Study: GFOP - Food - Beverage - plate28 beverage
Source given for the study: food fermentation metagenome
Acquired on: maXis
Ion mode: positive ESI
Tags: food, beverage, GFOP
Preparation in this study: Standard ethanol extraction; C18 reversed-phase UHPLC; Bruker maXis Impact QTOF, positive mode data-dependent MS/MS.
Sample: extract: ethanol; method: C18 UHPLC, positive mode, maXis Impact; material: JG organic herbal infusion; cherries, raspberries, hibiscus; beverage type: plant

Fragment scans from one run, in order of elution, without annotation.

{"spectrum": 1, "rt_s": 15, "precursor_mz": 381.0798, "m_z": [155.027,161.028,173.030,191.039,200.045,201.051,203.052,204.056,205.069,381.079], "rel_int": [5,4,4,13,28,7,100,4,5,10]}

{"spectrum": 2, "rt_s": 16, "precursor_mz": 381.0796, "m_z": [146.023,155.028,161.029,182.034,191.039,200.044,201.052,203.053,205.067,381.079], "rel_int": [5,12,5,6,16,44,12,100,6,12]}

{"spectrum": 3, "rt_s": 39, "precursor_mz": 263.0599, "m_z": [105.002,114.008,126.007,140.005,149.010,154.004,154.020,168.018,182.033,208.996], "rel_int": [30,100,36,65,18,20,40,25,21,31]}

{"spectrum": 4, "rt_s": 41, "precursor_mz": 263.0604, "m_z": [105.004,114.007,126.007,128.024,140.004,154.020,168.018,172.975,182.031,190.987], "rel_int": [21,100,14,17,52,17,25,14,15,18]}

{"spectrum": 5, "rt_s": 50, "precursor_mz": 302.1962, "m_z": [81.071,84.082,95.087,102.092,103.096,123.117,128.108,168.981,184.171,302.196], "rel_int": [11,6,5,100,5,49,10,3,4,28]}

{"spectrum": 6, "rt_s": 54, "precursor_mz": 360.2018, "m_z": [99.045,102.091,144.067,159.028,203.055,220.081,260.113,261.116,304.142,360.201], "rel_int": [9,11,5,7,43,20,100,10,4,37]}

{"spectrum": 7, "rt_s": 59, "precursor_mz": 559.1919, "m_z": [144.082,146.060,163.038,188.071,189.076,205.097,206.100,377.085], "rel_int": [4,10,10,100,25,28,5,7]}

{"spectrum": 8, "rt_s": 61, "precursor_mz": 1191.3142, "m_z": [139.039,247.061,273.075,289.070,290.072,301.070,409.093,427.101,451.123,579.147], "rel_int": [17,24,28,100,19,11,13,17,21,10]}

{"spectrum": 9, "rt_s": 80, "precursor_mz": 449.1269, "m_z": [163.041,203.051,241.067,287.076,345.081,361.072,375.098,421.092,431.113,449.127], "rel_int": [6,15,13,12,9,8,8,7,5,100]}

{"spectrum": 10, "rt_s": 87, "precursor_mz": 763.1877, "m_z": [279.026,431.081,449.089,473.114,611.138,612.144,761.166,763.185], "rel_int": [5,11,11,6,23,9,5,100]}

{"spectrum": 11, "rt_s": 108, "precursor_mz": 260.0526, "m_z": [115.056,142.065,149.016,170.060,171.063,188.069], "rel_int": [8,30,4,100,18,33]}

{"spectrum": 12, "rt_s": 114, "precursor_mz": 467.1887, "m_z": [153.019,231.070,259.059,287.057,287.124,303.048,304.053,305.065,449.174,467.188], "rel_int": [8,4,19,5,4,32,8,7,9,100]}

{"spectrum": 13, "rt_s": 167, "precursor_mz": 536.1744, "m_z": [272.090,273.093,287.073,288.078,289.080], "rel_int": [11,3,100,12,3]}

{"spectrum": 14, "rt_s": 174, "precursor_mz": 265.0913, "m_z": [83.015,99.009,117.019,127.004,129.019,145.013,145.050,155.035,157.050,173.043], "rel_int": [6,100,14,14,25,71,23,9,10,17]}

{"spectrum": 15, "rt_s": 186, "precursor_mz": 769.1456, "m_z": [287.054,303.050,304.053,305.057,769.144], "rel_int": [12,100,15,3,11]}

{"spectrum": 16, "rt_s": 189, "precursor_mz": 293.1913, "m_z": [81.071,84.082,101.023,102.092,123.116,145.049,193.141,202.107,203.111,228.122], "rel_int": [12,14,7,49,31,63,7,100,11,7]}

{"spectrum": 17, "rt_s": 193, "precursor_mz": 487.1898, "m_z": [123.118,153.018,191.032,191.082,230.136,274.090,275.092,307.127,325.140,485.125], "rel_int": [9,12,6,41,8,100,8,16,27,6]}

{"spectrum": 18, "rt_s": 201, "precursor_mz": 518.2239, "m_z": [123.118,163.039,203.055,207.139,219.105,260.113,261.116,262.124,286.124,518.225], "rel_int": [10,6,28,9,6,100,19,5,8,14]}

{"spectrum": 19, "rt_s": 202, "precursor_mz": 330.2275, "m_z": [84.081,115.041,116.107,117.111,123.115,137.062,142.123,163.073,198.182,330.227], "rel_int": [6,9,100,9,39,10,9,5,5,11]}

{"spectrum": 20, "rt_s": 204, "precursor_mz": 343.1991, "m_z": [109.029,123.118,143.095,145.049,156.102,202.108,203.111,227.139,243.147,245.149], "rel_int": [13,26,100,39,15,67,8,11,8,20]}

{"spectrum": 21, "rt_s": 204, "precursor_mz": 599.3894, "m_z": [184.170,216.124,231.025,259.062,285.180,298.204,302.196,303.049,385.270,599.389], "rel_int": [50,66,12,10,20,32,11,29,24,100]}

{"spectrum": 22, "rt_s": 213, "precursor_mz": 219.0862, "m_z": [68.998,71.015,99.009,100.016,117.019,145.014,155.035], "rel_int": [13,10,100,6,6,82,5]}

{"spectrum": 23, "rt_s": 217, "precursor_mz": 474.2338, "m_z": [111.117,115.040,123.117,203.055,216.122,220.080,260.113,261.116,286.128,474.233], "rel_int": [7,4,14,20,12,4,100,13,7,17]}

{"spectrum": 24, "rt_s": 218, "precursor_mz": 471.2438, "m_z": [84.082,99.045,111.118,115.039,123.117,203.055,216.123,260.113,261.113,286.129], "rel_int": [4,5,7,4,19,19,8,100,5,7]}

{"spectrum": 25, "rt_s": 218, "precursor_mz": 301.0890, "m_z": [123.116,145.048,153.017,202.107,227.053,229.048,257.014,257.043,274.044,301.088], "rel_int": [16,37,50,50,33,47,12,24,13,100]}

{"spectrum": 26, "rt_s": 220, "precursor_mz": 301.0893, "m_z": [123.119,145.050,149.020,153.019,197.042,202.107,227.053,231.061,273.058,301.088], "rel_int": [10,11,14,17,11,11,18,12,14,100]}

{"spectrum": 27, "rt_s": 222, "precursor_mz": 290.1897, "m_z": [102.091,123.043,123.116,143.095,145.049,153.017,154.022,163.038,202.107,227.142], "rel_int": [9,6,9,16,55,100,7,18,54,7]}

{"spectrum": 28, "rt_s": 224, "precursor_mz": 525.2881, "m_z": [153.022,157.065,163.037,189.094,202.108,219.101,220.106,490.213,508.226,525.287], "rel_int": [1,1,1,2,1,23,2,1,1,100]}

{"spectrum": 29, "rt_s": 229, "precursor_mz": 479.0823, "m_z": [147.047,153.130,177.056,178.055,302.224,303.049,304.052,314.135,320.226,477.156], "rel_int": [9,6,26,7,5,100,19,7,19,5]}

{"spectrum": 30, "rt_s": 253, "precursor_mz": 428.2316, "m_z": [89.062,133.087,174.075,177.114,202.107,233.073,277.091,425.222,425.724,428.231], "rel_int": [6,8,5,6,14,6,7,22,17,100]}

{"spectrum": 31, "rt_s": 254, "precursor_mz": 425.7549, "m_z": [89.061,133.086,145.062,163.040,202.107,245.116,277.094,284.185,423.124,424.133], "rel_int": [95,87,47,52,85,45,45,37,100,62]}

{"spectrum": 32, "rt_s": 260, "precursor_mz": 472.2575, "m_z": [89.061,133.084,144.086,156.139,177.112,277.095,469.245,469.744,470.250,472.257], "rel_int": [6,12,3,3,3,6,27,18,7,100]}

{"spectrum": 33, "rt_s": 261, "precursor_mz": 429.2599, "m_z": [107.086,123.117,125.095,140.142,143.094,145.053,202.106,258.171,382.260,429.259], "rel_int": [13,55,25,21,13,13,46,44,48,100]}

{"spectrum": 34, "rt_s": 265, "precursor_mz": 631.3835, "m_z": [121.065,177.054,178.058,262.126,314.138,315.106,315.142,316.112,316.143,405.315], "rel_int": [11,71,27,9,100,41,82,7,14,8]}

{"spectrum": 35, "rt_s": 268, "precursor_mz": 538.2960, "m_z": [89.061,133.089,177.110,300.118,301.118,535.285,535.788,536.290,538.296], "rel_int": [5,6,6,9,4,6,7,6,100]}

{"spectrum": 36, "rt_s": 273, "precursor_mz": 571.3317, "m_z": [86.098,104.108,133.087,184.074,202.109,391.081,412.211,534.317,552.328,571.338], "rel_int": [6,22,7,100,7,8,7,8,11,9]}

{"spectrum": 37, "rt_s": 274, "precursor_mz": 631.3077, "m_z": [123.117,125.097,202.106,203.053,260.113,261.115,286.127,326.197,373.197,631.307], "rel_int": [13,6,7,10,100,11,8,8,34,39]}

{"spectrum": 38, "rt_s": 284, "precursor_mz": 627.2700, "m_z": [121.065,122.068,137.058,177.055,218.081,219.081,542.012,624.034,625.034,627.271], "rel_int": [100,8,13,7,77,8,6,73,16,8]}

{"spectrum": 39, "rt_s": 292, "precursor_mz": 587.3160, "m_z": [123.118,125.095,159.066,202.107,216.123,217.127,326.192,373.197,585.166,587.316], "rel_int": [14,9,8,19,100,12,15,48,12,32]}

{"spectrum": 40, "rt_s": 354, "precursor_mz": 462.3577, "m_z": [163.110,184.171,210.112,219.174,266.173,267.178,322.236,362.268,363.272,462.359], "rel_int": [6,8,10,39,35,7,13,100,29,85]}

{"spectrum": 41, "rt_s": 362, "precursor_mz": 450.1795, "m_z": [133.065,134.068,135.080,151.073,221.034,243.049,297.136,319.116], "rel_int": [100,16,7,8,6,5,18,5]}

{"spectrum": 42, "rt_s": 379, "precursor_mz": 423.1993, "m_z": [131.004,423.200], "rel_int": [4,100]}

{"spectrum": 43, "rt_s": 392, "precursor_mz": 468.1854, "m_z": [155.032,181.044,299.073,300.075,421.185,422.183,423.166,468.184], "rel_int": [6,5,100,11,49,8,6,9]}

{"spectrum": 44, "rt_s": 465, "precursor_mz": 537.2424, "m_z": [123.118,199.021,321.132,322.137,368.132,369.134,443.240,490.243,491.244,537.238], "rel_int": [9,85,100,16,68,9,27,33,9,26]}

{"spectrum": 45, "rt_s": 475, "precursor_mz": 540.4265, "m_z": [102.093,123.118,283.263,284.264,300.285,340.323,341.327,342.332,366.336,540.428], "rel_int": [8,13,39,5,5,100,28,5,6,29]}

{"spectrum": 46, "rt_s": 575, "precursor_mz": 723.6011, "m_z": [603.538,723.601], "rel_int": [2,100]}

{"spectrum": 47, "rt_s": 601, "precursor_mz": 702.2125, "m_z": [223.062,225.042,285.010,299.060,355.070,356.071,359.029,371.103,429.088,603.537], "rel_int": [28,18,31,41,100,28,36,37,24,26]}

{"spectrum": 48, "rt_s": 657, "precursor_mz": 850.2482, "m_z": [223.064,285.010,299.060,355.070,356.073,357.067,359.029,371.102,372.097,429.089], "rel_int": [22,17,32,100,22,24,35,29,13,19]}

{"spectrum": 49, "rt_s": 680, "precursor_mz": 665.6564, "m_z": [100.112,117.139,311.294,366.375,381.386,382.388,383.399,384.401,647.648,648.651], "rel_int": [23,13,41,18,80,31,100,29,78,35]}

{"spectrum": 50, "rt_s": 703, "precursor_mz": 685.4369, "m_z": [683.431,685.437], "rel_int": [5,100]}

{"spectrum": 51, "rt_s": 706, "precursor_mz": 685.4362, "m_z": [685.436], "rel_int": [100]}

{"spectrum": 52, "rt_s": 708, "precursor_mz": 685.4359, "m_z": [685.436], "rel_int": [100]}

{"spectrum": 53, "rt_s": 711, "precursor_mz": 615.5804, "m_z": [615.492,615.580], "rel_int": [1,100]}

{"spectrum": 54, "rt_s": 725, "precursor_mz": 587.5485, "m_z": [152.965,587.549], "rel_int": [5,100]}
